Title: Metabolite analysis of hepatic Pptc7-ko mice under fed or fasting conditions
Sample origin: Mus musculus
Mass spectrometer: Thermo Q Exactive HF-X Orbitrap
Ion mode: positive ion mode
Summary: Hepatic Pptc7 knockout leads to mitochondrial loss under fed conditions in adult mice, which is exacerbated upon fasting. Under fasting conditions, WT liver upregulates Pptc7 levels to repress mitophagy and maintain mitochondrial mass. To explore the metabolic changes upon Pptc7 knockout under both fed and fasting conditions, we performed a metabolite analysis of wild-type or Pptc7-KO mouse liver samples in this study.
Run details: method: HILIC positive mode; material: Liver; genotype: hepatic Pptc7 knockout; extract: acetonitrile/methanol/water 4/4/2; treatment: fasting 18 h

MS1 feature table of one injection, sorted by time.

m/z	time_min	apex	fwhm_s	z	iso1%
136.048	0.90	4.2e5	59	-	-
113.107	0.90	3.0e5	18	-	-
243.120	0.91	8.4e5	3	-	-
97.040	0.91	6.9e5	3	-	-
499.191	0.91	6.7e5	3	-	-
499.337	0.91	3.3e5	5	-	-
129.102	0.91	3.0e5	323	-	-
381.130	0.92	6.1e5	4	-	-
343.175	0.92	4.6e5	3	-	-
808.481	0.92	3.9e5	9	-	-
216.141	0.92	3.1e5	10	-	-
441.331	0.93	4.2e5	3	-	-
209.101	0.93	3.4e5	3	-	-
107.967	0.94	2.4e6	58	-	-
223.089	0.94	6.8e5	4	-	-
120.048	0.95	3.9e5	14	-	-
329.279	0.95	3.1e5	3	-	-
344.227	0.96	2.8e6	4	1	17
210.079	0.96	2.5e6	3	-	-
407.199	0.96	1.4e6	3	-	-
198.811	0.96	1.3e6	4	2	23
728.393	0.96	1.2e6	7	-	-
327.201	0.96	9.4e5	3	-	-
121.032	0.96	5.7e5	3	-	-
641.186	0.96	3.8e5	4	-	-
619.271	0.97	2.4e6	3	1	37
337.104	0.97	2.4e6	3	1	22
135.080	0.97	1.8e6	5	1	11
299.148	0.97	1.3e6	4	-	-
197.445	0.97	9.1e5	6	-	-
349.183	0.97	8.8e5	5	-	-
165.075	0.97	6.8e5	3	-	-
627.258	0.97	5.8e5	2	-	-
118.065	0.97	5.2e5	6	-	-
643.183	0.97	3.7e5	3	-	-
406.108	0.97	3.4e5	2	-	-
84.045	0.97	3.0e5	17	-	-
222.127	0.98	2.4e6	5	1	25
166.077	0.98	5.8e5	6	-	-
165.070	0.98	3.6e5	6	-	-
